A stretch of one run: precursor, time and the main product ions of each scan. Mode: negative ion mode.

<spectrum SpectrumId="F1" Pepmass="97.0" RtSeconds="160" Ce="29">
<Mz>96.7 52.8</Mz>
<intensity>100 3</intensity>
</spectrum>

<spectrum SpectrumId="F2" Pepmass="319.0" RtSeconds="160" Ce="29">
<Mz>137.9 183.8 181.9 183.0 275.1 301.0 257.1 122.8 247.1 139.9</Mz>
<intensity>100 75 35 12 9 8 6 2 2 2</intensity>
</spectrum>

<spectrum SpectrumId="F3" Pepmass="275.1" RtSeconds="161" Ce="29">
<Mz>231.1 186.9</Mz>
<intensity>100 9</intensity>
</spectrum>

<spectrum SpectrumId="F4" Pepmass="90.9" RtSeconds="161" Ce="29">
<Mz>90.7 72.9 71.9</Mz>
<intensity>100 1 1</intensity>
</spectrum>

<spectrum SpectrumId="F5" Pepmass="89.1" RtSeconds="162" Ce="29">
<Mz>88.7 70.8</Mz>
<intensity>100 1</intensity>
</spectrum>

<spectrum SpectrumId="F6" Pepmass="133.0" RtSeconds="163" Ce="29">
<Mz>132.8 114.9 88.9 100.9</Mz>
<intensity>100 6 1 1</intensity>
</spectrum>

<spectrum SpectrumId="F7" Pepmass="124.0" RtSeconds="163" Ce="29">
<Mz>61.7 79.7 123.9 105.0 79.0 59.8 93.2 105.9 103.9 91.9</Mz>
<intensity>100 59 22 22 13 6 5 3 3 3</intensity>
</spectrum>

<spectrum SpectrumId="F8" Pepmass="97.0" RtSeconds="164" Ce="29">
<Mz>96.7 52.7</Mz>
<intensity>100 3</intensity>
</spectrum>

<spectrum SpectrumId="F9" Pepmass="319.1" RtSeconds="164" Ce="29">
<Mz>137.9 183.9 181.9 183.2 301.1 275.0 257.1 139.1 247.2 140.0</Mz>
<intensity>100 73 37 15 9 8 7 3 3 3</intensity>
</spectrum>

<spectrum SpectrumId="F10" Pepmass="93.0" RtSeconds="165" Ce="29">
<Mz>92.8 92.0</Mz>
<intensity>100 9</intensity>
</spectrum>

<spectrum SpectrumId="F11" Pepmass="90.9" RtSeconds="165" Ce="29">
<Mz>90.8 89.8</Mz>
<intensity>100 16</intensity>
</spectrum>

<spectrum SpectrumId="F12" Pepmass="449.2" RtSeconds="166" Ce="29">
<Mz>275.0 190.9 405.1 257.0 231.0 276.1 431.2 172.9 406.3</Mz>
<intensity>100 69 28 25 22 6 3 3 3</intensity>
</spectrum>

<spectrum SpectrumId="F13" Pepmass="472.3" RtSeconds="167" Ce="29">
<Mz>454.2 326.0 455.3 228.0</Mz>
<intensity>100 10 7 3</intensity>
</spectrum>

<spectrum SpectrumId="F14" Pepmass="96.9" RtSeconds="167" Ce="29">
<Mz>96.7 52.8</Mz>
<intensity>100 3</intensity>
</spectrum>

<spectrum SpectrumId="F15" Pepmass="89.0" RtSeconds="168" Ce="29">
<Mz>88.8 70.7</Mz>
<intensity>100 1</intensity>
</spectrum>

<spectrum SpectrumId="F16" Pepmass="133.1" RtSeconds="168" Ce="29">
<Mz>132.9 114.8 88.9</Mz>
<intensity>100 6 1</intensity>
</spectrum>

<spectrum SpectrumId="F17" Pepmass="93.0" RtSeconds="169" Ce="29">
<Mz>92.9 91.9</Mz>
<intensity>100 6</intensity>
</spectrum>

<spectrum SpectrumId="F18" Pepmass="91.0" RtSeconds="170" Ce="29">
<Mz>90.7 59.9 63.0</Mz>
<intensity>100 1 1</intensity>
</spectrum>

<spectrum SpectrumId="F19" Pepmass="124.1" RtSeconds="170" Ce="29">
<Mz>61.8 79.6 123.7 104.8 78.9 103.9 92.1 59.7 92.8 91.2</Mz>
<intensity>100 70 45 29 14 12 7 4 4 4</intensity>
</spectrum>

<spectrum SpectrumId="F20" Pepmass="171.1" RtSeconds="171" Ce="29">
<Mz>171.0 152.9 154.1 126.9 152.1 124.9 126.0 140.9 127.9</Mz>
<intensity>100 26 23 9 6 5 1 1 1</intensity>
</spectrum>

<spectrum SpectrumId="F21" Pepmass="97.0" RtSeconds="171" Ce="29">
<Mz>96.7 52.8</Mz>
<intensity>100 3</intensity>
</spectrum>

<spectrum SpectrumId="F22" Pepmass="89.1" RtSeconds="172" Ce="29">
<Mz>88.8 70.7 75.9</Mz>
<intensity>100 1 1</intensity>
</spectrum>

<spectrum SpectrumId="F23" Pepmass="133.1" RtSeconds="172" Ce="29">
<Mz>132.9 114.7 88.6</Mz>
<intensity>100 7 1</intensity>
</spectrum>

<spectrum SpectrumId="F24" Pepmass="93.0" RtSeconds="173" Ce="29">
<Mz>92.8 71.9 90.1</Mz>
<intensity>100 1 1</intensity>
</spectrum>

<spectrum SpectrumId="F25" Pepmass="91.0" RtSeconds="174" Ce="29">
<Mz>90.7 71.1</Mz>
<intensity>100 1</intensity>
</spectrum>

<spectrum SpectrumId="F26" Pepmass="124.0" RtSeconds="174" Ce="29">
<Mz>61.6 79.7 123.9 104.8 103.8 78.9 91.9 90.9 92.7 59.6</Mz>
<intensity>100 68 38 14 8 8 4 4 3 3</intensity>
</spectrum>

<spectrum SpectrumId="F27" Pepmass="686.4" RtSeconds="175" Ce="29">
<Mz>654.4 655.4 610.4 611.3</Mz>
<intensity>100 34 7 3</intensity>
</spectrum>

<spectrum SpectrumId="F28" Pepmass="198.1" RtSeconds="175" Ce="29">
<Mz>180.9 197.9 182.0</Mz>
<intensity>100 3 2</intensity>
</spectrum>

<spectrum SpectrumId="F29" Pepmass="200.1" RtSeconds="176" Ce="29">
<Mz>182.8 181.9 199.9 183.9 71.7</Mz>
<intensity>100 31 4 3 3</intensity>
</spectrum>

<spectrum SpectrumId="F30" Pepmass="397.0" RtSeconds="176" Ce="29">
<Mz>197.9 181.0</Mz>
<intensity>100 2</intensity>
</spectrum>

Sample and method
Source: Nicotiana tabacum
Method: LC-MS negative ion mode, Thermo LTQ
Strain: White Burley
Material: leaf
Data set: M-CMV infected Nicotiana tabacum
